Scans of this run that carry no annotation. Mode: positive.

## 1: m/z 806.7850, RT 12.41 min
645.251=100
384.144=68
545.205=34
646.237=31
385.166=20
546.171=10
266.079=9
402.167=6
647.152=3
284.051=3
267.049=2
386.162=2
547.169=2
563.190=2
244.094=1
647.311=1
706.224=1
517.203=1

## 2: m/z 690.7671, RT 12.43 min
577.298=100
350.163=52
364.160=34
491.203=20
578.262=20
463.239=19
477.231=12
351.103=9
464.245=9
232.083=8
365.163=6
218.108=5
579.319=4
336.130=3
352.112=3
368.139=3
233.079=3
525.211=3
382.133=2
571.268=2
478.245=2
563.330=2
592.203=2
576.489=2
250.082=2
478.448=2
465.300=2
264.128=2

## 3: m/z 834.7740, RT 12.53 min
673.287=100
398.167=59
674.281=28
412.152=25
559.203=24
399.173=14
573.255=14
280.100=13
675.258=7
413.194=5
560.252=4
298.080=4
400.110=3
574.217=3
416.266=2
266.016=1
561.329=1
629.223=1
430.228=1
284.012=1
824.772=1

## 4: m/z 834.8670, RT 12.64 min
673.292=100
398.162=60
412.201=30
674.296=28
559.213=24
399.171=17
573.247=11
560.237=10
413.191=8
280.103=8
675.319=7
786.258=5
416.220=5
298.152=4
400.143=4
284.137=3
787.285=2
574.271=2
266.074=2
817.408=2
788.271=2
814.456=2
561.138=2
575.280=2
815.278=1
414.175=1
790.385=1
417.200=1

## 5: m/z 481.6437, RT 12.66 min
207.015=100
355.151=30
435.293=21
465.185=15
462.219=12
451.227=12
356.138=10
434.263=7
444.313=7
421.240=6
403.268=6
283.166=5
463.114=5
357.165=5
169.039=5
465.372=5
285.140=5
464.236=4
401.174=3
472.274=3
423.213=3
371.230=3
461.118=3
373.306=3
463.357=2
202.084=2
354.150=2
339.119=2

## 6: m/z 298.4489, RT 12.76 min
144.991=100
205.209=86
256.303=83
110.975=83
278.272=73
268.986=69
263.101=68
240.897=67
254.252=58
213.022=55
186.083=53
269.115=51
268.241=45
279.022=44
133.116=44
186.210=42
238.139=40

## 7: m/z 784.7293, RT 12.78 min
262.072=100
244.068=60
523.195=26
541.179=19
245.105=15
263.090=14
384.104=13
766.357=11
362.109=11
756.173=11
339.089=11
765.380=11
234.096=10
623.223=9
266.098=9
625.310=8
337.111=8
525.227=7
750.358=7
764.312=6
746.178=6
755.191=6
767.267=6
747.427=6
441.143=5
357.054=5
781.537=5
280.056=5

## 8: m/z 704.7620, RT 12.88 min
364.167=100
591.269=90
477.258=34
365.183=22
592.262=22
232.111=11
382.158=7
478.224=6
593.210=3
366.224=3
350.252=3
250.100=3
210.183=2
495.232=2
383.200=2
577.145=2
246.112=1
363.696=1
381.209=1
233.059=1

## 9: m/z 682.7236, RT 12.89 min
210.125=100
228.121=48
569.281=34
455.242=24
654.359=13
211.131=12
200.073=7
570.289=5
666.596=4
342.117=4
473.062=3
229.119=3
427.244=3
655.500=3
457.236=3
456.294=2
473.235=2
246.126=2
653.778=2
282.142=2
665.282=2
619.309=2
662.353=1
230.112=1
507.428=1
473.991=1
472.767=1
214.109=1

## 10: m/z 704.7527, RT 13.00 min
364.167=100
591.292=94
477.239=31
350.187=19
365.128=18
592.294=14
577.322=14
232.094=11
382.137=6
478.222=6
578.300=4
351.224=4
366.086=3
686.622=3
233.076=3
378.217=3
210.020=3
250.083=3
523.272=2
593.248=2
495.210=2
379.279=2
493.137=2
660.338=2
604.333=2
479.232=1
670.285=1
465.335=1

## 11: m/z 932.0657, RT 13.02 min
577.265=100
804.428=56
578.283=33
595.308=23
704.390=23
805.394=13
350.173=9
596.258=7
579.310=7
477.264=7
368.194=7
495.221=5
705.394=4
722.357=3
478.187=2
723.371=2
351.151=2
496.217=1
801.522=1
806.465=1
581.303=1
722.565=1

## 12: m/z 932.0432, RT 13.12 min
577.298=100
804.451=51
578.276=34
595.305=31
704.402=20
805.426=17
350.178=10
477.314=10
596.306=9
368.193=9
495.303=8
579.288=7
705.402=6
722.378=6
806.438=4
911.517=4
478.242=3
723.480=3
351.212=2
369.228=2
706.429=2
622.350=2
597.253=1
496.251=1
535.361=1
912.504=1
887.535=1

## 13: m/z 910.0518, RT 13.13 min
682.337=100
455.262=55
683.322=30
472.991=30
555.287=22
473.230=22
700.344=22
328.155=17
654.338=17
456.262=11
782.433=8
427.264=8
701.355=7
556.228=6
474.290=6
782.215=6
655.373=6
573.199=5
702.815=5
863.397=4
600.352=4
783.562=4
890.599=4
472.569=4
699.913=4
653.304=4
636.303=4
712.022=3

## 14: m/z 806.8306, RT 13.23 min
645.236=100
384.157=83
545.212=33
646.233=33
385.120=17
266.078=14
546.234=12
647.213=6
284.093=6
402.135=4
547.220=4
386.121=3
762.391=3
563.240=2
267.081=2
787.457=1
244.118=1
788.449=1
403.170=1
268.125=1
643.616=1

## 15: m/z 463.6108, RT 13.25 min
355.172=100
356.178=21
447.273=17
445.186=15
445.450=13
430.174=12
460.653=10
431.218=9
357.210=9
359.332=7
379.145=7
389.190=7
393.268=7
405.261=7
421.154=6
432.377=6
177.084=6
257.261=6
409.329=6
267.303=6
444.240=6
403.170=6
419.150=5
193.999=5
214.991=5
298.991=4
360.211=4
427.259=4

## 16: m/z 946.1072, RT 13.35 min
591.330=100
818.460=70
577.303=38
592.288=29
609.294=24
718.402=23
819.424=18
578.279=14
595.263=12
491.307=8
610.321=8
593.289=6
719.392=6
350.148=6
364.207=6
495.282=6
382.212=5
704.386=5
368.146=4
509.263=4
705.411=4
925.582=4
736.416=4
365.264=4
820.500=4
477.233=4
926.575=3
579.371=2

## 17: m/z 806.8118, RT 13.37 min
645.244=100
384.138=100
545.219=31
646.208=30
385.140=20
266.072=9
546.225=8
647.241=6
402.141=6
284.106=5
267.065=3
563.130=3
244.113=2
403.149=2
658.267=2
547.198=1
782.634=1
386.066=1
762.284=1
787.520=1
517.288=1

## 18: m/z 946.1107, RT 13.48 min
591.302=100
818.474=57
609.298=28
592.291=28
577.296=28
819.440=21
718.451=18
578.311=13
595.291=11
704.379=8
820.453=8
350.220=7
477.248=6
364.169=6
593.235=6
495.200=6
382.247=5
719.443=5
610.339=5
491.243=5
705.371=5
926.509=5
368.217=4
509.260=4
736.498=4
722.506=3
720.398=3
596.293=3

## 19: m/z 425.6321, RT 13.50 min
407.314=100
408.289=60
409.306=40
406.247=25
301.183=18
285.223=14
325.256=14
391.334=14
415.206=11
414.696=11
383.274=11
373.284=11
241.070=10
379.286=10
283.155=10
303.160=9
302.172=9
229.193=8
397.327=8
257.119=8
380.265=8
299.121=7
256.125=7
197.173=7
267.136=7
365.144=7
199.093=7
189.082=7

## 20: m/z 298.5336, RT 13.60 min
144.928=100
281.184=81
279.336=70
182.026=51
256.209=51
255.085=43
261.241=40
271.116=36
240.303=30
225.178=28
227.145=27
263.116=26
270.053=25
172.053=25
194.989=23
151.116=20

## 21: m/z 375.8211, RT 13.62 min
249.112=100
251.157=68
250.122=44
223.106=22
277.117=14
291.214=13
252.080=13
211.091=12
157.033=11
305.194=11
235.170=10
209.154=10
195.121=9
213.139=8
236.185=8
221.107=7
291.012=6
333.179=6
237.168=6
263.126=6
293.157=6
234.148=6
319.150=5
208.129=5
197.065=5
307.194=5
183.217=5
279.219=5

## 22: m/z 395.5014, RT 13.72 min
311.201=100
377.295=91
269.179=40
293.218=36
378.293=27
307.226=26
251.146=23
325.194=16
312.149=14
271.175=11
297.210=10
294.158=8
253.193=8
241.167=8
335.252=8
252.121=7
237.130=6
313.210=5
199.146=5
283.135=5
209.135=4
337.267=4
215.144=4
211.129=4
227.060=4
270.168=4
279.205=4
308.175=4

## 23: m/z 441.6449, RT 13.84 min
423.330=100
215.049=28
236.240=17
217.167=16
407.411=15
424.364=14
287.137=14
408.022=13
201.069=13
233.131=13
286.084=13
245.130=13
247.208=12
191.128=12
311.282=12
149.051=11
135.149=10
345.367=10
425.296=9
395.210=9
213.103=9
243.076=9
243.225=9
299.163=9
192.022=9
347.085=9
235.107=9
203.088=8

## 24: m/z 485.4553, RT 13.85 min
469.216=100
466.330=14
468.089=10
467.276=10
465.095=10
366.334=9
423.192=9
213.123=8
437.258=8
427.193=7
405.323=7
255.134=7
411.263=7
483.474=7
405.116=6
247.299=6
201.013=6
273.116=6
228.997=6
210.858=6
440.283=5
393.258=5
439.446=5
290.056=5
439.247=5
463.117=5
424.209=5
240.147=5

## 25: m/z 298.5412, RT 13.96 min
279.202=100
186.177=32
232.959=27
215.146=24
110.085=22
281.241=20
190.865=19
211.114=18
271.147=18
282.865=15
195.209=15
136.959=15
261.179=14
156.927=13
274.806=13
242.239=11
158.084=10
292.270=10
116.080=4
263.197=2

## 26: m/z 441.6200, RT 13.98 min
423.320=100
424.316=43
422.333=33
215.160=21
340.176=19
425.236=18
189.065=16
366.299=15
341.207=13
405.220=12
385.259=11
261.069=11
159.094=11
145.024=11
375.178=11
213.058=11
163.113=10
165.107=10
365.319=10
377.179=9
391.207=9
367.175=9
244.283=9
270.108=9
400.334=9
408.277=9
382.321=9
317.102=9

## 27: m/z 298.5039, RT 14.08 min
261.188=100
281.147=77
226.996=71
254.303=70
278.928=69
225.133=57
279.284=55
181.188=47
200.085=45
194.866=38
253.056=32
270.178=27
268.334=22
280.244=17
280.054=13
237.802=12
198.051=9
252.803=9

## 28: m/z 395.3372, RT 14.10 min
377.292=100
311.155=43
269.134=29
293.242=28
251.173=25
375.246=22
201.074=21
307.227=21
267.159=19
297.176=16
265.151=12
281.108=12
378.315=12
213.074=11
376.163=10
337.235=10
271.121=10
268.113=10
215.104=9
173.062=8
199.170=7
283.169=7
197.109=7
253.201=7
295.136=7
335.173=7
257.162=6
339.234=6

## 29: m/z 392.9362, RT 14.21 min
149.010=100
279.036=44
167.011=30
113.151=17
150.030=9
260.893=8
280.112=8
281.141=6
259.858=5
278.302=3
167.841=2
375.297=2
168.060=2
324.241=2
291.116=2
227.054=2
377.326=2
373.272=1
189.992=1
305.022=1
213.053=1

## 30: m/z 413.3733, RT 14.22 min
301.088=100
171.005=17
188.903=17
393.315=13
189.052=10
302.071=10
394.303=7
396.337=7
377.183=6
157.116=6
399.267=5
352.335=5
411.337=5
357.087=4
329.084=4
229.084=4
395.194=4
299.303=4
225.053=3
293.351=3
232.928=3
213.147=3
348.711=3
243.092=3
328.215=3
398.209=3
171.959=3
380.210=2

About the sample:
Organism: Fungi
Acquired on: amaZon X
Preparation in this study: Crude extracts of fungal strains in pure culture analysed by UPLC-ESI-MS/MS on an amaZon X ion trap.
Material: crude extract of pure fungal culture
Setting: root endosphere isolate
Method: UPLC-ESI-MS/MS, amaZon X
Dataset: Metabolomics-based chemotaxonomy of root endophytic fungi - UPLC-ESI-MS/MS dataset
